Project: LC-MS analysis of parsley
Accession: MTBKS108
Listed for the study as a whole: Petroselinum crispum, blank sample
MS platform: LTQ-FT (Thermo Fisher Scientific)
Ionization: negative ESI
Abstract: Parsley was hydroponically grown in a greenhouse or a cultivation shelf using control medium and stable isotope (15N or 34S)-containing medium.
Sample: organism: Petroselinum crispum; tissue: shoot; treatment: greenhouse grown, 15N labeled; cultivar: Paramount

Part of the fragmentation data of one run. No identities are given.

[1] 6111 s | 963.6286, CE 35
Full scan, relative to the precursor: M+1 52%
942.938(100); 775.050(38); 944.854(28); 919.716(24); 581.183(23); 876.140(23); 699.728(21); 903.850(20); 817.398(19); 806.882(14); 757.776(13); 945.761(10); 631.396(9); 946.522(9)

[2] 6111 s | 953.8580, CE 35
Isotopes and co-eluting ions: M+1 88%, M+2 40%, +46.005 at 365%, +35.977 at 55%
937.888(100); 699.639(94); 935.967(2)

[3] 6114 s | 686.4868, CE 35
279.208(100); 255.193(32); 280.351(21); 423.302(13); 256.307(6); 668.664(5)

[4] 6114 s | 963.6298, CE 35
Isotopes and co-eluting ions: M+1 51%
942.792(100); 902.556(30); 521.350(29); 945.910(22); 918.980(21); 693.107(20); 944.637(20); 935.938(16); 549.676(16); 872.789(14); 887.085(14); 832.001(13); 584.065(13); 893.082(13)

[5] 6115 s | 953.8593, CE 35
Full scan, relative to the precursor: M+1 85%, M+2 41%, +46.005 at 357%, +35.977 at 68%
699.663(100); 937.791(89)

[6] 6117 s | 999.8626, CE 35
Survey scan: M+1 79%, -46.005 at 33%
982.470(100); 981.483(78); 854.963(19); 979.693(19); 983.102(18); 940.117(10); 969.843(10); 915.476(7); 938.139(6); 827.809(6); 546.344(5); 874.519(5); 959.975(5); 873.220(5)

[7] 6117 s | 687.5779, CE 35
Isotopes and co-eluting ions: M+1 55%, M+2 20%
641.672(100); 280.311(14); 279.216(14); 255.249(6); 669.404(6); 643.188(4); 423.385(3); 629.357(2)

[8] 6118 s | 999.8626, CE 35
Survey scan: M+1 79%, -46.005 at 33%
982.591(100); 983.547(56); 967.518(14); 981.178(13); 787.508(12); 766.657(11); 956.724(9); 898.897(9); 930.943(8); 896.710(8); 770.554(7); 968.394(7); 960.887(6); 635.446(6)

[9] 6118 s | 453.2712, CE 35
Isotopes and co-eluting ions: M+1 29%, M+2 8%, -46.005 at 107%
407.326(100); 435.056(12); 391.448(10); 435.723(7); 409.469(4); 395.408(4); 408.449(3)

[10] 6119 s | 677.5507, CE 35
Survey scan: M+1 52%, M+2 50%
659.485(100); 633.623(40); 615.747(22); 632.362(18); 593.365(11); 641.617(10); 613.195(10); 619.524(8); 631.288(8); 617.638(8); 603.353(8); 605.309(6); 647.865(6); 519.626(6)

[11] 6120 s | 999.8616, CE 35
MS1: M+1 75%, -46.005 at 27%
982.497(100); 981.349(65); 956.087(8); 971.596(6); 902.363(4); 868.798(4); 894.642(4); 489.406(2); 994.785(2)

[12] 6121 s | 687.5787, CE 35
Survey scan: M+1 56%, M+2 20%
641.656(100); 280.262(12); 279.273(10); 281.255(5); 643.161(5); 255.264(4); 669.356(4); 424.473(3)

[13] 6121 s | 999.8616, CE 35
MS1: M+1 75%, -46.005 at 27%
982.501(100); 983.545(45); 747.480(13); 767.444(9); 943.111(8); 714.499(8); 637.357(7); 939.181(6); 834.192(4); 939.854(4); 954.848(4); 980.716(3); 745.616(3); 957.185(3)

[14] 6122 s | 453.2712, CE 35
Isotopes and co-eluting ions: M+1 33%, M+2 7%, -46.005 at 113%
407.306(100); 435.469(19); 434.758(4); 395.434(4); 393.366(3)

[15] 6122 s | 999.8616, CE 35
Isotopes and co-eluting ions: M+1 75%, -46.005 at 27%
983.867(100); 839.141(13); 862.751(12); 984.642(10); 861.419(10); 667.320(9); 958.202(8); 920.179(6); 942.793(5); 647.883(5); 807.775(5); 775.385(5); 947.677(4)

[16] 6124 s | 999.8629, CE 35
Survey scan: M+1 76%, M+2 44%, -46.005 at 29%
981.465(100); 982.483(88); 739.339(11); 754.491(10); 953.432(10); 488.977(7); 728.207(6); 919.895(5); 955.208(4); 913.484(4); 678.445(4); 890.786(3)

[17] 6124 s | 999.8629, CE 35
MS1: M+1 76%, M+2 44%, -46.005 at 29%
982.541(100); 983.682(65); 902.030(8); 938.778(7); 627.534(6); 866.756(6); 995.808(5); 634.691(4); 424.705(4); 921.032(4); 935.179(3); 749.639(3); 997.922(3); 459.526(2)

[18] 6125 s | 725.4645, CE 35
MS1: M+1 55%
579.385(100); 707.423(27); 431.350(21); 640.986(14); 413.326(14); 679.588(9); 706.560(8); 680.968(7); 665.339(6); 311.358(6); 653.454(6); 593.001(6); 613.175(5); 455.139(5)

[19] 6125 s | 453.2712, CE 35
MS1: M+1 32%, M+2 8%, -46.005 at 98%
407.301(100); 391.436(14); 409.504(10); 434.925(8); 395.265(5); 408.347(3)

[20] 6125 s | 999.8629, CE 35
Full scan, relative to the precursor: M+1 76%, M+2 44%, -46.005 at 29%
983.592(100); 984.578(40); 958.090(32); 937.572(15); 671.545(14); 941.681(12); 489.469(11); 929.162(10); 748.601(10); 649.415(8); 760.607(7); 742.013(7); 957.161(6); 827.576(6)

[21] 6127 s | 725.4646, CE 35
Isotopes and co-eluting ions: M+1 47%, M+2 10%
579.476(100); 707.478(30); 431.388(23); 706.566(16); 640.878(12); 413.411(11); 285.285(9); 705.012(8); 665.733(7); 593.129(6); 681.587(4); 639.157(4); 311.287(4); 680.474(4)

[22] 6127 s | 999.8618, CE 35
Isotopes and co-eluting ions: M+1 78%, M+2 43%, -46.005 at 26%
983.546(100); 984.156(31); 957.910(28); 815.825(14); 998.000(13); 614.864(9); 921.624(9); 757.298(8); 923.844(7); 742.046(7); 731.452(7); 939.962(6); 923.138(6); 750.289(6)

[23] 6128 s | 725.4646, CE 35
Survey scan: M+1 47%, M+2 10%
579.454(100); 580.568(41); 431.296(27); 707.454(20); 708.425(9); 285.089(8); 413.257(8); 561.477(6); 432.350(4); 311.157(4); 681.638(4); 594.100(3); 638.701(3); 267.224(3)

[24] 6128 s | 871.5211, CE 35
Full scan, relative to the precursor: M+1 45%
707.509(100); 725.472(63); 827.709(17); 853.267(10); 826.986(4); 825.008(4); 561.625(4); 726.794(3); 653.711(3); 852.168(3); 781.712(3); 785.630(3); 507.392(2); 389.394(2)

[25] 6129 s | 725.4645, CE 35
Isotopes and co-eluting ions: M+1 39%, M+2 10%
579.483(100); 707.510(32); 706.628(25); 285.324(22); 431.363(20); 413.429(11); 640.982(10); 593.069(8); 311.222(8); 664.620(7); 681.495(6); 680.801(6); 704.947(6); 653.480(5)

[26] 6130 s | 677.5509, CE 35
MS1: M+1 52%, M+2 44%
659.731(100); 633.515(35); 615.649(31); 612.997(23); 632.850(21); 631.376(16); 619.631(16); 641.332(14); 593.189(12); 658.499(10); 614.687(10); 591.567(9); 617.483(7); 517.669(7)

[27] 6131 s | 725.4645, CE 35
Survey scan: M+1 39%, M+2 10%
579.441(100); 707.465(32); 580.542(32); 431.367(17); 708.599(14); 285.338(11); 413.241(10); 681.797(7); 311.235(7); 665.537(7); 639.663(4); 689.965(4); 505.609(3); 561.439(3)

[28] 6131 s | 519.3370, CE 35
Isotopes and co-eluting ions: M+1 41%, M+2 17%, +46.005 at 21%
501.383(100); 503.409(40); 502.420(34); 475.348(34); 504.426(17); 265.140(12); 476.346(11); 266.143(3); 477.431(2)

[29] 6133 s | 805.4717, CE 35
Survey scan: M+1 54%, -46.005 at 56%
759.423(100); 787.690(39); 758.781(26); 786.771(17); 743.477(9); 761.707(8); 777.086(7); 745.862(6); 760.605(5); 731.663(5); 747.646(4); 730.397(4); 769.401(4); 713.547(4)

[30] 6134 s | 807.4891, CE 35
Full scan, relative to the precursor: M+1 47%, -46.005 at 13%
789.615(100); 790.714(36); 763.597(24); 762.439(14); 772.212(14); 705.926(11); 718.829(11); 690.932(10); 787.948(10); 675.761(9); 748.721(9); 669.545(9); 761.130(9); 779.967(8)
